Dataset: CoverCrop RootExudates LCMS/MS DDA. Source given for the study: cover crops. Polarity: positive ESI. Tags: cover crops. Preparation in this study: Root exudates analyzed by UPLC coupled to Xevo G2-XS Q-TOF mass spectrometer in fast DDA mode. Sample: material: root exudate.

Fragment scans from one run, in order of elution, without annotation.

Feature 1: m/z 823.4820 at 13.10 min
TALL | 823.479
SHORT | 125.093; 262.183; 329.174; 362.079; 457.360; 484.231; 540.411; 544.906; 546.942; 579.542; 603.071; 730.999; 733.492; 755.552; 769.598; 777.461; 777.499; 778.486; 782.990; 815.549

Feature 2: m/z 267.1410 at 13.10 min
TALL | 98.984
MEDIUM | 79.054
SHORT | 80.973; 80.978; 80.982; 99.131; 109.109; 145.082; 252.088; 252.153

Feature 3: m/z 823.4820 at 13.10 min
TALL | 823.492
SHORT | 95.089; 209.237; 246.090; 310.860; 369.228; 374.997; 522.430; 733.487; 740.903

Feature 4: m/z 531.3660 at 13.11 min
TALL | 195.109; 213.985; 231.100; 255.069; 345.117; 448.025
MEDIUM | 173.086; 253.143; 265.178

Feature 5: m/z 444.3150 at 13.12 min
TALL | 177.039
MEDIUM | 91.059; 121.061; 249.182; 249.206; 349.060; 363.000; 364.372; 399.143; 403.289; 409.008

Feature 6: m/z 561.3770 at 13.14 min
TALL | 561.382
MEDIUM | 137.056; 140.965; 175.112; 201.103; 221.082; 235.235; 240.087; 291.194; 305.013; 372.739; 436.093; 480.334; 521.235
SHORT | 177.089; 289.933; 340.355; 439.794; 439.808; 439.825

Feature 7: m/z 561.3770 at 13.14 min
TALL | 160.136; 245.124; 439.821
MEDIUM | 97.096; 194.996; 217.087; 285.100; 289.069; 289.105; 329.083; 368.016; 389.304; 389.380; 418.254; 421.225; 514.356; 521.354

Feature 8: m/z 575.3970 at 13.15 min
TALL | 377.235; 499.365
MEDIUM | 288.159; 381.096; 535.306; 557.514; 564.682

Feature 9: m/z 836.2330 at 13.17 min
TALL | 357.075
MEDIUM | 283.044; 295.107; 355.072; 356.069; 359.067; 433.105; 836.243
SHORT | 214.136; 221.089; 224.081; 298.112; 355.060; 358.062; 358.078; 421.077; 582.264; 619.267; 655.439; 773.578

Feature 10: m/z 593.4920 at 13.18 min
TALL | 355.088; 385.197; 405.046; 415.041; 433.386; 476.340; 529.284; 552.347; 557.455
MEDIUM | 251.238; 323.002; 406.985; 490.104; 565.275

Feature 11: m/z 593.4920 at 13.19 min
TALL | 217.083; 275.093; 419.361; 591.218
MEDIUM | 245.016; 330.146; 351.698; 366.203; 374.141; 375.214; 389.027; 444.976; 495.327; 549.288

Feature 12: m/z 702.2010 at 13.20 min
TALL | 355.070; 371.100; 429.090
MEDIUM | 223.065; 281.053; 341.018; 356.073; 430.090
SHORT | 149.047; 207.036; 281.067; 297.084; 342.020; 355.093; 372.100; 445.112; 445.129; 446.107; 446.126

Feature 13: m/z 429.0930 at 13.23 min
TALL | 140.069; 147.070; 157.105; 164.922; 232.130; 249.129; 285.072; 339.330; 355.118; 389.216; 394.411

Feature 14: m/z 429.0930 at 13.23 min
TALL | 123.082; 239.050; 341.168; 349.195; 411.162
MEDIUM | 109.068; 147.126; 156.992; 191.071

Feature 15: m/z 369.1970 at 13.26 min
TALL | 164.083; 209.069; 221.117; 255.152; 335.224
MEDIUM | 105.067; 131.090; 160.005; 163.108; 165.091; 179.063; 198.077; 207.093; 217.202; 228.090; 310.101; 311.292; 329.304; 334.314

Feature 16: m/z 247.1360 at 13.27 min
TALL | 124.086; 124.094
MEDIUM | 107.070; 188.048; 207.037
SHORT | 107.056; 107.064; 125.089; 133.105; 141.009; 148.085; 148.095; 151.111; 201.043; 207.206; 208.038; 216.146

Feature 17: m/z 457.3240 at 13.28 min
TALL | 135.079; 216.004; 344.241; 380.204
MEDIUM | 127.076; 135.083; 265.172; 348.987

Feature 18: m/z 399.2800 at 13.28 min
TALL | 161.136; 192.098; 192.104; 217.107; 238.152; 241.013; 338.231; 353.225

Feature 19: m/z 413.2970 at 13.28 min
TALL | 109.067; 326.968; 413.297
MEDIUM | 81.070; 185.150; 327.220; 379.212

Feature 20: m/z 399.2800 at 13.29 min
TALL | 399.281
MEDIUM | 203.172; 217.104; 269.133; 353.174
SHORT | 137.059; 143.009; 358.213

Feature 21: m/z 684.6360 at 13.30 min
TALL | 666.645
SHORT | 85.104; 264.267; 265.250; 282.270; 282.284; 349.344; 366.367; 412.984; 456.411; 524.836; 631.623; 639.455; 648.615; 648.646; 667.599; 667.629; 667.658

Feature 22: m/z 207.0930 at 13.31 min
TALL | 124.090; 148.085
MEDIUM | 83.059; 83.064; 84.047; 148.095
SHORT | 69.077; 95.086; 98.966; 104.054; 107.055; 124.967; 131.083; 146.093; 149.042; 149.065; 149.091; 165.115; 165.122; 166.109; 176.093

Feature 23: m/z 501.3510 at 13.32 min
TALL | 135.089; 247.020; 295.169; 295.186; 295.198; 296.173; 397.888
MEDIUM | 135.079; 277.173; 303.141; 341.284; 354.654; 361.280; 379.862; 389.230; 474.270

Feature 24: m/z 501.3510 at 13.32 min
TALL | 135.084; 295.173
MEDIUM | 202.050; 229.014; 265.201; 277.156; 277.167; 295.186; 305.152; 324.195; 415.896; 460.050; 475.147; 495.446

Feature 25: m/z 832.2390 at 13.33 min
TALL | 355.071
MEDIUM | 281.053; 356.078; 429.098; 832.250
SHORT | 207.037; 221.077; 221.090; 282.050; 295.109; 341.019; 356.063; 430.095; 503.113; 504.122; 577.125; 578.138

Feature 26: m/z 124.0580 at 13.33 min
TALL | 83.066
MEDIUM | 81.053; 84.045; 94.063
SHORT | 77.041; 81.070; 83.059; 94.072; 107.059; 108.065; 109.077

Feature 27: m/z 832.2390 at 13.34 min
TALL | 355.071
MEDIUM | 221.086; 281.049; 356.070; 356.082; 429.092; 832.232
SHORT | 222.085; 283.055; 295.100; 341.012; 341.027; 417.045; 503.109; 577.136; 577.154

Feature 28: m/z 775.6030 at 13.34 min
TALL | 775.610
SHORT | 558.944; 615.470; 632.358; 652.924; 695.670; 711.696; 730.450; 748.024

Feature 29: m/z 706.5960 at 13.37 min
TALL | 97.067; 195.204; 216.081; 305.254; 400.246; 441.312; 514.979; 541.663; 547.002
MEDIUM | 289.158; 310.323; 345.023; 432.435; 706.595

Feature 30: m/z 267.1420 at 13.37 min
TALL | 98.985
MEDIUM | 98.980
SHORT | 67.057; 72.050; 77.039; 80.975; 83.052; 91.055; 127.036; 131.084; 184.134; 185.968; 205.119
